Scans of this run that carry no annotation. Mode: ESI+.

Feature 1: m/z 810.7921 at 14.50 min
<peaks>
239.2379:1
509.4553:2
523.4707:12
537.4860:100
551.5028:30
565.5176:13
793.7590:2
</peaks>

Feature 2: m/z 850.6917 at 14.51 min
<peaks>
239.2351:1
549.4853:4
550.4893:2
551.5017:49
552.5063:2
553.5098:1
575.5025:1
576.5052:4
577.5168:100
579.5299:2
605.5456:2
833.7573:1
850.6935:1
</peaks>

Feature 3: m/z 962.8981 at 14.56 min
<peaks>
88.1131:1
100.1094:1
101.1078:1
102.1284:7
103.0869:1
103.1307:1
549.4829:1
551.5145:1
577.5137:5
578.5258:2
579.5320:2
605.5559:3
623.4818:1
633.5751:2
633.6019:1
635.5802:1
661.6068:3
661.6165:1
662.6148:3
663.6259:9
688.6277:1
689.6369:5
689.6599:1
830.7152:1
856.7483:2
877.7269:16
877.7644:1
879.7410:4
880.7396:43
902.6993:1
903.6736:2
904.7167:1
904.7601:3
918.7279:1
945.8044:1
962.8994:100
</peaks>

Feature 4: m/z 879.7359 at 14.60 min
<peaks>
577.5181:6
578.5198:12
579.5306:7
580.5334:11
597.4862:1
599.5081:1
604.5366:1
605.5466:7
606.5515:13
623.4966:1
879.7421:100
</peaks>

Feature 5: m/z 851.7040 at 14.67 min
<peaks>
239.2374:1
549.4869:2
550.4893:4
551.5011:27
552.5044:49
576.5015:1
577.5168:53
578.5205:100
579.5312:1
580.5350:1
606.5521:1
834.7607:2
851.6937:12
</peaks>

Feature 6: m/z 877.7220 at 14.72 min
<peaks>
265.2530:2
575.5013:6
576.5040:9
577.5172:59
578.5203:100
579.5271:6
580.5333:8
602.5139:1
603.5312:36
604.5361:70
606.5479:1
860.7729:5
</peaks>

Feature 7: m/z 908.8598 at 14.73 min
<peaks>
102.1286:3
551.4989:3
579.5314:13
604.5365:3
605.5455:3
606.5501:8
607.5607:58
608.5652:4
609.5667:5
625.5125:4
626.5153:7
635.5924:22
908.8508:100
</peaks>

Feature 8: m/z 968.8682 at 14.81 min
<peaks>
59.0614:1
88.1130:9
599.5070:3
601.4985:1
603.5472:1
684.5958:1
883.6597:1
883.7634:44
886.7398:2
886.7955:6
907.7361:1
908.6605:3
908.6981:1
908.7499:3
908.7759:3
909.6782:3
910.7679:1
910.7808:1
910.7951:3
910.8333:2
924.7285:1
924.7606:1
924.7864:1
932.7308:1
951.7498:3
951.7955:1
968.8610:100
</peaks>

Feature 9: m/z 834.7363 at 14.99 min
<peaks>
299.2582:2
535.4691:38
537.4850:80
547.4696:11
549.4863:20
551.4999:4
552.5075:2
561.4873:100
563.5042:35
574.4958:2
575.5024:79
576.5071:3
577.5147:39
578.5248:9
589.5135:16
603.5279:2
747.4698:3
817.7104:3
817.7361:2
</peaks>

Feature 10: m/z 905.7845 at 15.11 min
<peaks>
577.5160:7
578.5216:11
601.5185:4
603.5325:33
604.5361:62
605.5471:60
606.5497:100
607.5649:5
608.5666:7
623.4998:9
625.5120:4
631.5643:7
632.5685:16
888.8057:6
</peaks>

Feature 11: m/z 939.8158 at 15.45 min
<peaks>
59.0646:2
327.2273:2
577.5245:1
617.5094:3
639.4979:1
854.7280:17
857.7497:30
879.7096:3
879.7422:5
881.7509:22
895.7310:6
939.8151:100
</peaks>

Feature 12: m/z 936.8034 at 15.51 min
<peaks>
88.1141:1
102.1285:3
551.4969:1
579.5244:1
607.5645:2
634.5916:2
635.5935:4
663.6292:6
830.7233:3
851.7129:7
854.7257:15
877.6845:2
878.7161:3
936.8058:100
</peaks>

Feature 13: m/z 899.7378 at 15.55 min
<peaks>
263.2356:3
576.5103:3
578.5244:5
599.5039:39
600.5073:72
601.5200:54
602.5209:100
603.5312:7
604.5358:12
625.5179:3
626.5198:5
864.7486:4
881.7587:3
882.7606:46
</peaks>

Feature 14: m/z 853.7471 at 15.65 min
<peaks>
551.5028:30
552.5052:51
553.5087:7
554.5108:4
575.5028:2
577.5150:2
578.5209:7
579.5309:57
580.5369:100
597.4838:5
608.5671:2
</peaks>

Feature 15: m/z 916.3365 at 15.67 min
<peaks>
59.0636:8
88.1111:1
601.5181:1
602.5112:2
603.5351:4
610.8734:6
611.8785:40
612.8866:33
613.8929:15
614.8961:1
615.5364:2
616.5375:5
617.5466:5
617.5606:1
618.5431:4
618.5702:3
631.5688:1
821.4595:1
830.7349:7
831.7307:2
857.7610:3
858.7638:2
898.7634:5
898.9877:1
916.3352:100
</peaks>

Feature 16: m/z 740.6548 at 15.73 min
<peaks>
467.4098:88
495.4414:100
523.4703:88
551.4985:9
599.4991:2
</peaks>

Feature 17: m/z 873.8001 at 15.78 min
<peaks>
573.4852:15
574.4886:29
575.5005:50
576.5031:100
577.5177:6
578.5216:9
599.5020:25
600.5057:56
601.5151:11
602.5203:24
838.7333:5
856.7436:38
</peaks>

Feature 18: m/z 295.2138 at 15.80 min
<peaks>
58.0665:9
59.0651:6
84.0854:14
88.1147:36
98.9785:15
113.9511:29
119.0882:4
124.0482:17
128.9531:17
133.9743:9
141.0609:18
152.0592:24
158.0573:10
161.0998:5
162.0973:83
173.9925:25
175.9631:15
191.0585:5
194.0884:32
194.1346:21
196.1368:5
199.0238:100
199.0332:27
201.0420:62
217.0379:11
221.1146:63
222.1190:69
234.9071:23
234.9893:12
235.9834:12
236.0951:18
249.1927:6
253.1350:55
276.9415:19
277.1423:13
</peaks>

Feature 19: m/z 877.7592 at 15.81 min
<peaks>
265.2517:2
575.5024:6
576.5056:11
577.5167:55
578.5201:100
579.5303:6
580.5328:9
603.5305:34
604.5360:71
606.5461:1
860.7729:4
</peaks>

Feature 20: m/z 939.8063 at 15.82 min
<peaks>
59.0645:3
327.2286:1
597.5051:1
601.5197:1
617.5042:4
617.5447:2
665.6267:1
853.7249:1
854.7338:20
855.7427:1
856.7355:2
857.7493:35
857.8289:1
879.6843:4
879.7343:7
879.7645:1
881.7528:23
895.7385:6
936.6903:1
939.8110:100
</peaks>

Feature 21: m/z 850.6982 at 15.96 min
<peaks>
239.2371:1
549.4867:3
550.4921:1
551.5027:50
552.5063:1
553.5097:1
575.5024:1
576.5063:4
577.5188:100
579.5320:2
605.5488:2
833.7607:1
</peaks>

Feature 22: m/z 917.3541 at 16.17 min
<peaks>
59.0642:2
88.1146:2
601.5257:1
603.5333:3
611.8729:4
612.8842:60
613.8897:33
614.8841:2
614.9063:1
617.5504:8
619.5689:1
917.3429:100
</peaks>

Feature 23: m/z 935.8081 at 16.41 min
<peaks>
102.1287:2
577.5139:1
578.5168:1
605.5440:1
606.5505:2
608.5593:1
633.5766:2
634.5880:3
635.5908:1
636.6002:2
653.5453:1
661.6102:1
662.6127:1
662.6320:1
829.7258:3
853.7214:20
875.6893:1
877.7098:4
891.6891:1
935.7983:100
</peaks>

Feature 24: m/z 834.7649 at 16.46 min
<peaks>
535.4727:41
537.4861:93
547.4715:13
549.4894:20
551.4962:5
552.5129:5
561.4870:100
563.5045:32
575.5031:86
576.4981:6
577.5175:43
578.5229:4
589.5178:14
589.5491:3
747.4923:10
774.4882:4
817.7357:5
</peaks>

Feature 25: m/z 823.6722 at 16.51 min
<peaks>
523.4705:28
524.4750:41
549.4865:55
550.4894:100
551.5021:17
552.5056:23
577.5164:18
578.5214:43
</peaks>

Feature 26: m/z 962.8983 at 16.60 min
<peaks>
100.1131:2
102.1281:6
551.4968:2
552.5007:1
577.5180:6
578.5165:2
579.5375:4
598.4864:2
603.5399:1
604.5255:2
605.5383:4
633.5826:3
661.6075:3
662.5854:1
662.6169:2
663.6198:6
689.6417:8
801.6705:2
801.6979:1
855.7295:3
856.7437:7
877.6694:1
877.7252:27
879.7475:3
880.7385:59
902.6700:3
902.7080:1
902.7562:1
903.6912:5
904.7381:6
909.6965:2
927.7965:6
945.7934:7
945.8971:1
959.7380:2
962.9058:100
</peaks>

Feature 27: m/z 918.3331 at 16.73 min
<peaks>
88.1127:2
611.8684:1
612.8852:10
613.8889:100
614.8923:10
619.5642:1
</peaks>

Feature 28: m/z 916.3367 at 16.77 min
<peaks>
610.8713:4
611.8779:42
612.8846:39
613.8893:16
614.8907:2
916.3381:100
</peaks>

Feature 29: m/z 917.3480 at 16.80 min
<peaks>
611.8813:5
612.8817:59
613.8909:31
614.8928:3
617.5493:1
831.7130:1
917.3428:100
</peaks>

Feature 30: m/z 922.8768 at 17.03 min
<peaks>
74.0980:1
88.1134:13
161.1277:1
203.1814:1
287.2372:1
339.2934:1
532.4292:1
551.4990:1
575.4930:2
577.5227:3
599.4849:1
601.5219:6
603.5327:1
621.5811:1
623.5035:4
625.5176:4
649.5028:3
856.7411:1
905.7109:2
905.7567:4
922.8711:100
</peaks>

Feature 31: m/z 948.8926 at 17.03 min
<peaks>
59.0656:1
88.1140:10
100.1141:2
579.5370:1
579.5710:1
580.5364:2
599.4951:1
601.5101:4
603.5346:1
649.5021:1
649.5273:2
651.5273:1
651.5449:1
675.6551:1
879.7575:1
882.7608:2
931.7693:1
948.8875:100
</peaks>

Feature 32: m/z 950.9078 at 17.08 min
<peaks>
88.1135:13
89.1160:1
102.1285:3
313.2499:1
579.5364:1
601.5162:5
603.5319:5
605.5457:1
627.5296:1
651.5319:7
653.5469:4
881.7546:1
882.7615:1
933.7873:7
950.9041:100
</peaks>

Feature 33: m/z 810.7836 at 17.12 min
<peaks>
509.4586:2
523.4711:11
537.4903:100
551.5030:28
565.5204:13
793.7592:4
</peaks>

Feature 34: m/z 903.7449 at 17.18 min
<peaks>
265.2531:1
339.2893:1
575.4955:1
576.5029:2
577.5142:1
578.5203:1
601.5165:7
602.5206:11
603.5327:54
604.5373:100
605.5491:6
606.5528:11
621.4919:1
629.5438:1
630.5538:3
886.7905:8
</peaks>

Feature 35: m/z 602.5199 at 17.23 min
<peaks>
88.0736:1
88.1139:34
282.9857:1
300.9669:1
519.3021:2
525.2011:2
525.2289:1
537.2679:2
555.2738:3
584.3620:1
585.2783:3
585.4202:1
602.5176:100
</peaks>

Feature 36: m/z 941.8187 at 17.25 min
<peaks>
59.0641:3
88.1106:1
301.2099:1
551.5082:1
591.5231:2
619.5217:2
801.6877:1
821.5502:1
855.7220:1
855.7504:1
856.7413:23
857.7565:1
859.7470:3
859.7877:1
881.5847:1
881.6666:3
881.7208:1
881.7567:5
881.8035:1
883.7607:8
892.5750:1
897.7549:4
905.6799:1
941.8280:100
</peaks>

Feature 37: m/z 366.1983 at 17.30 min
<peaks>
88.1135:36
139.0087:2
181.0667:2
201.0485:12
204.0489:2
222.7973:2
222.9068:2
227.1892:6
244.9185:2
261.9976:3
263.0151:3
279.0919:100
296.9138:4
297.0050:3
314.9176:8
331.9505:2
366.2034:21
</peaks>

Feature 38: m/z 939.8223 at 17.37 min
<peaks>
59.0626:2
301.2238:1
327.2255:1
523.4798:1
577.5254:1
599.5028:2
600.5086:1
601.5051:1
617.5125:5
821.6646:1
827.7261:1
854.7156:8
854.7427:5
856.7338:1
857.7120:2
857.7557:21
879.6884:1
879.7115:1
879.7463:3
879.7708:1
881.6989:1
881.7531:19
895.6830:1
895.7311:4
895.7654:1
939.8157:100
</peaks>

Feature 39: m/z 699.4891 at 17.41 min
<peaks>
579.5287:12
579.5485:7
601.5175:35
617.3526:3
699.4953:100
</peaks>

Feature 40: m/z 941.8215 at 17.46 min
<peaks>
59.0636:3
301.2087:1
577.5274:1
599.4636:1
801.7177:1
856.7394:16
858.7661:1
859.7330:1
859.7582:2
881.5869:2
881.7417:3
883.7267:1
883.7709:5
897.7108:1
905.7161:1
941.8338:100
</peaks>

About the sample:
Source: Homo sapiens
Sample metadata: material: white adipose tissue; dose: 1 uM; time: 7 days; method: positive ion mode
Study: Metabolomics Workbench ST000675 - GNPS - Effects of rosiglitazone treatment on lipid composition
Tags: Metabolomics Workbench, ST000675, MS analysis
